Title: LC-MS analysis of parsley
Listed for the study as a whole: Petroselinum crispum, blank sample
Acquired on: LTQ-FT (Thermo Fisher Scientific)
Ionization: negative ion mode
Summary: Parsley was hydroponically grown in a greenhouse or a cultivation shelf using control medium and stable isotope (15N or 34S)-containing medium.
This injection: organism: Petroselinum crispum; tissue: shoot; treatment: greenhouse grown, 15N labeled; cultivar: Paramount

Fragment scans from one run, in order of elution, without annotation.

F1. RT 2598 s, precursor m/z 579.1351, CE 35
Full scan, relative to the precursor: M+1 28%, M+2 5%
<x>284.3489 285.1158 327.1146 447.1437 459.1714</x>
<rel_int>15 100 8 87 4</rel_int>

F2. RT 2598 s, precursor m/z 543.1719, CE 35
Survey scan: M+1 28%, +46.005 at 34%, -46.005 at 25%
<x>176.0715 191.0932 217.1962 235.0270 379.0681 397.1787 499.1307</x>
<rel_int>5 16 5 100 13 14 8</rel_int>

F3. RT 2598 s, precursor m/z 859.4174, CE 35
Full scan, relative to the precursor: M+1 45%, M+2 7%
<x>359.3159 503.3705 507.1857 508.2271 521.3466 681.3470 682.6132 683.4694 697.2883 779.4135 797.2801 799.4257 823.3257 829.4005 840.4970 841.3702 842.4308</x>
<rel_int>7 3 5 6 17 6 7 31 5 4 5 5 5 4 30 100 4</rel_int>

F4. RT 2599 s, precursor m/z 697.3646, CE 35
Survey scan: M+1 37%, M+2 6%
<x>341.3414 359.3658 417.2739 503.3027 509.3460 510.2851 521.3854 535.2676 591.3802 617.4131 636.8821 637.5950 653.2272 661.3985 678.4879 679.3894</x>
<rel_int>12 19 3 13 3 5 38 9 3 11 5 7 23 7 66 100</rel_int>

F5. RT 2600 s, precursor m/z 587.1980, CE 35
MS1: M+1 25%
<x>173.0627 413.2385 431.2562 449.3029 569.1418</x>
<rel_int>10 57 100 22 4</rel_int>

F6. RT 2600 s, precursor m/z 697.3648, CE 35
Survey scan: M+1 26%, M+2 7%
<x>337.2288 341.3789 359.3262 503.3786 521.4025 535.1739 561.3887 567.2438 617.3898 637.4302 652.9485 653.5914 661.4290 678.3247 679.3962</x>
<rel_int>4 14 24 11 28 4 3 8 12 19 20 4 11 46 100</rel_int>

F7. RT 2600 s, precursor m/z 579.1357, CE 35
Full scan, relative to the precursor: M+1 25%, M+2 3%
<x>284.1418 285.1024 309.1306 327.1392 357.1036 447.1719</x>
<rel_int>11 100 3 9 3 80</rel_int>

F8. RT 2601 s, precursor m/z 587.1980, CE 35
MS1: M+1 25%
<x>173.1108 174.0766 413.1516 414.1486 415.2131 417.1940 431.1024 432.1469 433.2368 449.2200 450.2223 451.3416 529.3505 545.0629 559.2611 571.1815</x>
<rel_int>16 6 32 42 24 3 38 100 34 7 19 8 3 7 4 6</rel_int>

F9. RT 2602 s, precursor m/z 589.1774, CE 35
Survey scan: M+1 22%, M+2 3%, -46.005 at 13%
<x>173.0309 174.0399 413.1849 414.1769 415.2119 417.2654 431.1852 432.2107 433.2620 449.2737 450.2222 451.2834 529.2816 531.4625 543.2277 559.2796 570.1655 571.2533</x>
<rel_int>15 6 27 59 20 4 48 100 38 8 24 6 3 3 4 3 5 12</rel_int>

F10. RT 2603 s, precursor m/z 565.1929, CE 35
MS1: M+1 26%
<x>299.3535 327.3264 328.2266 339.2202 340.1247 342.0966 356.2414 357.6523 371.1871 389.2070 390.4170 403.2729 433.4573 434.8709 473.9647 504.5475 505.4218 506.4902 519.2916 522.3621 547.3813 548.3076</x>
<rel_int>5 39 34 21 100 15 13 25 14 9 5 6 13 12 5 24 7 32 6 10 72 41</rel_int>

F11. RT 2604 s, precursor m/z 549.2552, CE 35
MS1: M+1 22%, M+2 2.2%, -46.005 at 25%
<x>503.1572 531.3923</x>
<rel_int>100 6</rel_int>

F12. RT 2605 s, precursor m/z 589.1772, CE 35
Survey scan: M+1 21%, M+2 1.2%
<x>175.0420 247.2688 301.0034 401.1326 415.2797 416.7985 483.1713 507.5374 511.2936 514.9297 531.3102 545.2086 547.3997 548.4218 555.2759 559.4052 561.5187 571.1812 573.3014</x>
<rel_int>5 4 4 4 24 6 8 13 4 4 22 12 100 8 7 3 5 6 76</rel_int>

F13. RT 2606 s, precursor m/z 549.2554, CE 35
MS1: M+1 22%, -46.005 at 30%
<x>503.1200 531.2471</x>
<rel_int>100 4</rel_int>

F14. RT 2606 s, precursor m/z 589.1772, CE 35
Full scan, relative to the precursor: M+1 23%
<x>174.8877 187.0526 217.9890 313.1445 335.2370 337.2071 359.2879 381.1237 402.2237 415.3577 417.3110 455.1107 473.4602 475.1354 513.2672 529.1777 531.3852 545.2855 547.1990 549.4420 555.2488 573.3123</x>
<rel_int>12 5 5 5 5 15 5 5 6 14 5 9 5 8 9 11 35 9 68 12 21 100</rel_int>

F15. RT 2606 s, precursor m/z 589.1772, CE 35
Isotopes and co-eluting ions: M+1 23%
<x>173.1640 175.1259 192.9791 414.2886 415.1855 416.3504 427.3033 431.2076 432.1198 433.2104 434.2064 447.3466 451.1559 452.1088 493.4691 499.2598 530.2151 545.3884 546.3660 560.4306 571.4206 572.3386</x>
<rel_int>23 18 18 41 91 33 18 34 45 100 79 24 43 22 19 15 17 21 30 46 58 70</rel_int>

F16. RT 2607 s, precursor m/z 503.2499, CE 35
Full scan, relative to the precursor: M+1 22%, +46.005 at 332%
<x>148.9787 191.0848 220.7878 250.7940 275.1984 280.8594 293.0769 311.0800 323.1971 341.3487 345.3157 384.2910 423.2627 435.4401 443.1655 457.2289 461.1901 465.3618 484.2557 485.3808 487.1414 488.0589</x>
<rel_int>42 24 21 17 7 9 11 27 15 10 7 5 11 4 10 4 5 5 47 100 10 10</rel_int>

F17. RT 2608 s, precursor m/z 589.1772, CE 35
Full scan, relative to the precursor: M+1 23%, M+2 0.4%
<x>337.1398 402.0317 413.1904 414.3896 415.4325 416.3265 432.3749 433.2777 434.2699 448.1761 451.1428 452.1719 469.3459 488.2808 528.2853 530.2007 542.4901 544.1730 545.2407 546.2315 560.3298 572.4229</x>
<rel_int>20 22 22 71 60 34 54 100 37 40 41 47 19 36 21 29 19 40 48 26 30 47</rel_int>

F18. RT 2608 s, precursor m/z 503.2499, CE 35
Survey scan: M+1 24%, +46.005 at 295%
<x>148.9355 179.0555 191.0175 220.9131 250.9254 275.1400 281.0562 293.0365 311.0624 323.2083 341.2874 347.2964 383.2256 399.2096 413.3288 422.9417 457.3587 459.2520 484.2166 485.2236 487.3305 488.1494</x>
<rel_int>60 7 30 38 21 4 3 31 36 8 6 3 11 4 5 9 5 6 56 100 4 5</rel_int>

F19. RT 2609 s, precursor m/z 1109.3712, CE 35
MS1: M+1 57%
<x>487.3701 527.2695 618.9338 677.0973 766.2078 794.5342 915.1611 932.0333 933.3834 947.4187 977.3130 1023.2454 1065.4316 1091.1475</x>
<rel_int>16 14 27 10 11 11 36 11 100 13 7 13 8 33</rel_int>

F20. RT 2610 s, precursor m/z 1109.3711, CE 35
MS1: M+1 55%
<x>435.2926 477.4451 511.0513 545.2014 751.1573 770.7328 793.4563 839.2135 915.4116 916.4668 929.3276 933.3699 987.0714 989.6335 1065.3164 1091.6985</x>
<rel_int>24 93 15 32 26 13 25 18 47 27 33 69 18 19 100 68</rel_int>

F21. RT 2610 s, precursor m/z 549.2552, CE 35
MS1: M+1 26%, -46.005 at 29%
<x>173.1065 311.0028 313.2269 370.2913 373.4186 374.2923 401.4648 417.4448 418.3237 444.3015 476.0389 487.4025 488.3625 489.4046 490.2366 503.2758 505.3040 506.3555 507.8351 531.2870 532.3343 534.5508</x>
<rel_int>18 9 10 16 10 20 9 21 12 9 8 24 21 28 30 29 12 26 45 100 97 21</rel_int>

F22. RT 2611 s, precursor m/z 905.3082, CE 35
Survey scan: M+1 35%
<x>313.3602 471.9084 524.5989 538.9470 693.3071 725.3821 729.3154 748.3032 782.3528 817.2656 843.6010 845.3663 847.4145 875.3533 887.4141</x>
<rel_int>6 4 4 5 3 5 100 3 5 4 4 8 8 10 22</rel_int>

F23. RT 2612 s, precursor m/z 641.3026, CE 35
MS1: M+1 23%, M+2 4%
<x>447.3873 465.3239 579.4202 581.3459 622.2335 623.2762</x>
<rel_int>6 100 6 7 3 18</rel_int>

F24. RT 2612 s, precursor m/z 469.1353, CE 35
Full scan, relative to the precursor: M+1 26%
<x>161.0219 325.1736 367.1397</x>
<rel_int>7 100 13</rel_int>

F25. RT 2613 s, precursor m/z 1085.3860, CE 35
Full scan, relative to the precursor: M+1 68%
<x>446.8151 528.1050 606.0857 811.6536 843.9753 871.6328 873.1641 875.1670 908.2083 923.4442 949.1237 953.4236 995.3242 1041.0726 1049.1364 1055.0614 1066.9294</x>
<rel_int>11 12 18 45 15 23 11 19 11 23 12 11 25 20 100 31 61</rel_int>

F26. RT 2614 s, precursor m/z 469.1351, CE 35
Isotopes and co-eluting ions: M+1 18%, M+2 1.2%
<x>160.9291 325.0628 367.1222 425.1500</x>
<rel_int>6 100 8 3</rel_int>

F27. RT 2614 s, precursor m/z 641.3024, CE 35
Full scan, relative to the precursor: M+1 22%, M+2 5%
<x>447.3512 464.7762 465.4158 579.3786 581.2314 623.2119</x>
<rel_int>6 7 100 7 7 20</rel_int>

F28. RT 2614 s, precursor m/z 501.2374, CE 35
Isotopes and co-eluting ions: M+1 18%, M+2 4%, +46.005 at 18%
<x>467.2668 483.2252</x>
<rel_int>4 100</rel_int>

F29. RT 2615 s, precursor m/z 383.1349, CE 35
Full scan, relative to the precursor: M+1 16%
<x>164.1461 179.0951 207.0220 323.1170 341.3629</x>
<rel_int>29 100 3 12 8</rel_int>

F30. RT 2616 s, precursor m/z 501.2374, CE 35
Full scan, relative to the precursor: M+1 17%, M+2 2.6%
<x>467.2837 483.2770 485.2667</x>
<rel_int>4 100 3</rel_int>

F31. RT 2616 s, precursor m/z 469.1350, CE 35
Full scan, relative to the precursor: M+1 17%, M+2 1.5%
<x>161.0479 325.1419 326.0936 367.1037 368.2014</x>
<rel_int>9 100 49 11 7</rel_int>

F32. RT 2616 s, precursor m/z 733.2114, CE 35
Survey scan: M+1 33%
<x>269.1467 463.1231 545.2005 563.1747 605.1743</x>
<rel_int>60 23 34 93 100</rel_int>

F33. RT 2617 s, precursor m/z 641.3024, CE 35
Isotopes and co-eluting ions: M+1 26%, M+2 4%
<x>447.3464 448.3590 465.3814 466.4020 579.3564 580.3442 581.4131 582.4207 623.2923 624.2641</x>
<rel_int>6 5 100 97 5 9 7 10 13 20</rel_int>

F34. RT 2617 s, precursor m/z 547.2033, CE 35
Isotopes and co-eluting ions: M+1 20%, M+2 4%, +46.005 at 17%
<x>161.0636 174.9189 190.9109 193.0031 215.0326 331.0343 371.2781 415.2143 417.2058 418.1900 419.1462 425.3724 429.2388 442.9803 485.1448 486.5616 487.2128 503.2615 505.2401 511.2800 528.3640 529.3242</x>
<rel_int>12 17 9 10 11 10 13 34 30 45 10 8 16 27 10 14 100 45 63 13 16 97</rel_int>

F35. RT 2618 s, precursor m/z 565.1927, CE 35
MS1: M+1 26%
<x>187.0311 228.8526 325.1758 328.1793 329.1865 339.3466 340.1632 341.1544 356.9127 361.3637 387.2423 390.2861 391.2516 397.4892 477.2949 479.0345 480.8912 507.2816 523.2701 525.2194 548.4937 549.3606</x>
<rel_int>11 18 21 28 44 10 23 100 14 13 11 21 12 16 12 16 17 19 14 11 14 42</rel_int>

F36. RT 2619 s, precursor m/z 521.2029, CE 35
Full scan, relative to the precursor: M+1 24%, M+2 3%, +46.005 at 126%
<x>227.0924 329.1475 358.9373 363.2831 503.2801</x>
<rel_int>31 100 65 4 5</rel_int>

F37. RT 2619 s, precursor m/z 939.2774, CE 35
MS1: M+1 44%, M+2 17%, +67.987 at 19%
<x>471.3937 484.2334 492.8922 523.3606 687.4440 741.6284 763.5242 781.3920 799.5327 805.9855 819.1501 831.4051 849.4827 894.9995 897.5778 907.3882 911.3353 921.2582</x>
<rel_int>33 39 25 19 16 19 47 49 14 36 14 11 59 27 12 11 55 100</rel_int>

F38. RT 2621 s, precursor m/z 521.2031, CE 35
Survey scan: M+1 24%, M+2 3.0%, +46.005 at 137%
<x>227.1318 329.1211 358.9560</x>
<rel_int>6 100 58</rel_int>

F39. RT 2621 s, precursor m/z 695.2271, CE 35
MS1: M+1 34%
<x>227.1224 253.0809 269.1423 271.1760 297.1286 331.1358 357.3137 402.3333 403.2305 433.1059 501.3438 509.2067 518.4681 519.2921 532.3449 533.2032 635.2433 650.4417 651.4016 676.1622 677.3304</x>
<rel_int>15 26 6 26 7 12 3 17 100 67 3 6 4 13 16 58 12 3 5 5 70</rel_int>

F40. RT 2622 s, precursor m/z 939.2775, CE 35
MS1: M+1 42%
<x>596.1558 730.2886 760.4600 764.5214 778.5165 822.3802 879.4916 895.4429 922.4770</x>
<rel_int>63 59 37 67 35 53 38 100 85</rel_int>

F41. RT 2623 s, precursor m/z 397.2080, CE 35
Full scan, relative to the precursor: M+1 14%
<x>119.0848 161.1931 163.1236 193.1552 207.0504 236.9541 263.1570 264.2303 265.1598 271.2700 272.3369 295.1852 315.1101 321.3868 339.0872 352.1173 353.2339 379.3021 381.4044</x>
<rel_int>64 31 13 14 51 32 23 80 25 18 22 66 27 100 49 16 29 58 30</rel_int>

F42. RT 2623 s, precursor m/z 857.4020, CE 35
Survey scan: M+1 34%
<x>357.3328 501.4235 519.3220 525.2875 677.3994 679.5110 681.3622 695.4594 777.3691 797.5790 821.4678 827.3436 839.3228</x>
<rel_int>5 5 17 11 3 4 37 5 4 3 4 3 100</rel_int>

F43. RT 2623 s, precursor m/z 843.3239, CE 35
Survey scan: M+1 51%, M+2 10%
<x>751.2847 782.6987 783.3931 793.2235 811.1688 825.2929</x>
<rel_int>27 12 41 8 100 11</rel_int>

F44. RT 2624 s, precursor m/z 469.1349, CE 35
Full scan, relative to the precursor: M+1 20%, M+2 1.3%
<x>161.0744 162.9918 306.7975 325.0816 326.1834 327.2023 367.9529 369.2119 409.1574 427.2180 453.2360</x>
<rel_int>5 10 5 38 49 100 9 17 7 11 5</rel_int>

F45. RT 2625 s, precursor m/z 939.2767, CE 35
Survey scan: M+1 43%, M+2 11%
<x>525.9884 605.5164 612.0982 646.4748 709.1451 760.6135 775.1329 806.8986 814.5251 842.5901 848.2707 852.3771 896.4300 904.2413 909.2405 922.5530</x>
<rel_int>43 28 29 41 38 19 34 48 15 38 41 17 39 22 33 100</rel_int>

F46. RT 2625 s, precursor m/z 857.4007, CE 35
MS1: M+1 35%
<x>357.3680 501.5033 519.4016 525.2563 677.4626 681.4512 695.4554 777.4607 795.2382 797.4277 821.4480 839.3699</x>
<rel_int>6 3 15 9 4 33 4 4 3 6 4 100</rel_int>

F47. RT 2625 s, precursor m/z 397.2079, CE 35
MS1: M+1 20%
<x>118.9363 145.1309 193.1994 231.1927 235.1879 247.2336 253.3011 264.1877 275.2214 277.0847 292.0953 322.7828 336.9348 353.1267 382.2713 387.3255</x>
<rel_int>84 17 21 29 21 27 23 100 37 27 19 48 21 95 58 33</rel_int>

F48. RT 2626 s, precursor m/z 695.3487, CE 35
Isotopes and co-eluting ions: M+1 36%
<x>227.1854 253.0683 269.1576 271.0370 331.1333 339.2772 357.3146 403.0896 433.1263 501.4538 518.2552 519.4266 533.0922 545.1430 563.2996 615.4449 635.2924 647.2308 651.3335 659.3928 676.8674 677.4949</x>
<rel_int>9 20 20 13 16 5 8 90 48 11 5 25 47 10 6 5 12 4 11 6 20 100</rel_int>

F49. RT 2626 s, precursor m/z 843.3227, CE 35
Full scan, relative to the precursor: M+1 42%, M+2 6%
<x>751.4028 782.7623 783.3701 793.4376 811.1605 824.7027 825.3036</x>
<rel_int>22 16 35 7 100 4 8</rel_int>

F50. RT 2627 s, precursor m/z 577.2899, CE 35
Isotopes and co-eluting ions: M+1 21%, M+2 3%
<x>413.2424 415.0549 431.2566 445.1814 455.2507 461.3376 513.3181 530.9832 531.7314 532.9311 559.3139</x>
<rel_int>28 3 29 6 4 17 100 47 4 5 13</rel_int>

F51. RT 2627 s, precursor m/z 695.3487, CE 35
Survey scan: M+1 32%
<x>227.2146 253.0826 269.0933 270.9907 331.1137 339.3348 402.3324 403.2565 431.3462 433.1426 501.4536 519.3035 532.5827 533.2730 545.2973 563.1905 615.4606 635.2240 651.3453 659.4487 676.3859 677.4205</x>
<rel_int>7 10 32 13 15 6 6 54 7 31 10 24 6 30 16 14 7 14 20 7 5 100</rel_int>

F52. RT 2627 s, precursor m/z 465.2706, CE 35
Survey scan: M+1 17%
<x>285.2662 303.2881 327.2397 447.3111</x>
<rel_int>53 100 6 38</rel_int>

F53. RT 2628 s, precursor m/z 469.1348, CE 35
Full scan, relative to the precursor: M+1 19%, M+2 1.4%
<x>161.0224 163.0411 266.9911 307.0652 325.1001 326.1066 327.0685 369.1917 427.2430 453.2038</x>
<rel_int>7 9 3 10 41 35 100 14 9 5</rel_int>

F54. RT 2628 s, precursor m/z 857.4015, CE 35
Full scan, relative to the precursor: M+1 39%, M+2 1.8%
<x>357.3253 501.3622 519.3773 520.4118 525.2865 663.4333 680.8055 681.4189 682.4526 797.3896 821.4003 827.3415 839.3696 840.3793 841.3323</x>
<rel_int>6 4 21 10 4 3 4 37 19 6 5 3 100 62 4</rel_int>

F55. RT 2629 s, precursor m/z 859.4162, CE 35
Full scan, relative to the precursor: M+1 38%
<x>359.1817 503.4226 519.2704 520.1985 521.3400 665.3740 679.4676 681.5643 682.8840 683.5976 697.3979 779.5419 799.3760 823.3513 829.4879 840.4739 841.3834</x>
<rel_int>7 4 3 4 22 5 4 6 16 28 6 4 6 4 8 47 100</rel_int>

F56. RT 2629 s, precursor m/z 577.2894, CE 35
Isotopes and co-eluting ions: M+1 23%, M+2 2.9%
<x>399.1727 413.0961 431.1619 461.2128 513.3351 529.4964 531.0009 533.2906 559.2413</x>
<rel_int>3 18 12 10 100 6 63 3 9</rel_int>

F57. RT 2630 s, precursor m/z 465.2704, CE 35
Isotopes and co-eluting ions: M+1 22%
<x>285.2016 303.2757 327.3821 447.3259</x>
<rel_int>50 100 4 37</rel_int>

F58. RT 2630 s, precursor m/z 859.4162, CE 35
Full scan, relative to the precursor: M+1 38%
<x>359.3954 521.3430 522.4637 682.4485 683.4210 684.3608 698.2716 702.2220 703.3183 780.3705 800.3918 824.3431 830.4440 841.3217 842.3355</x>
<rel_int>4 13 13 5 15 33 4 6 3 4 8 8 8 17 100</rel_int>

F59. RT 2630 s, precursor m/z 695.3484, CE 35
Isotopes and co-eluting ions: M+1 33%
<x>269.0331 270.1238 339.3388 357.4315 431.2206 432.1553 444.0399 501.3793 519.2832 520.4113 534.2361 545.1616 546.2137 563.2391 564.2863 615.4121 635.3620 636.3643 651.4316 659.3279 677.3584 678.3354</x>
<rel_int>48 25 6 9 4 6 4 8 27 10 4 7 21 6 15 6 8 6 4 4 100 37</rel_int>

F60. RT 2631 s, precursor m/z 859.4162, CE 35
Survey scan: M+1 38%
<x>359.3635 503.4442 520.3387 521.3451 679.5207 681.3224 682.6035 683.3873 697.5355 779.4506 797.3618 799.5347 823.3000 829.4991 840.3097 841.3451 842.3795</x>
<rel_int>10 3 5 19 4 7 12 34 4 4 4 3 5 7 26 100 4</rel_int>

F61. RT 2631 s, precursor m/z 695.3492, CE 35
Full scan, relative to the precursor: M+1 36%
<x>269.0679 270.0795 321.2293 357.3366 403.2098 431.2224 432.2239 444.2393 501.3718 519.2814 520.4334 545.3157 546.2172 563.2206 564.2448 615.4783 635.2961 636.3807 651.3488 659.3591 677.4037 678.3362</x>
<rel_int>61 41 6 10 4 7 6 4 10 26 8 7 22 7 23 7 13 5 5 7 100 38</rel_int>

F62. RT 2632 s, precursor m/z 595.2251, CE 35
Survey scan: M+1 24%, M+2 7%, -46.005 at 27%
<x>269.1063 270.1550 271.1581 343.2448 391.2905 419.3418 431.1227 433.1115 445.3072 461.2950 463.3993 471.1623 473.3501 475.3651 493.2817 533.2815 535.1229 551.4172 553.1050 559.3256 575.3857 577.4179</x>
<rel_int>22 14 19 8 8 57 9 13 12 17 23 16 7 7 7 15 8 45 9 8 8 100</rel_int>

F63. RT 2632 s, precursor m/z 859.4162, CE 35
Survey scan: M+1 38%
<x>359.2285 360.3153 521.2139 522.3790 682.5060 683.7221 684.4597 798.4876 800.2750 823.9496 830.5287 841.3228 842.3799</x>
<rel_int>4 3 6 10 4 15 20 3 4 4 5 18 100</rel_int>
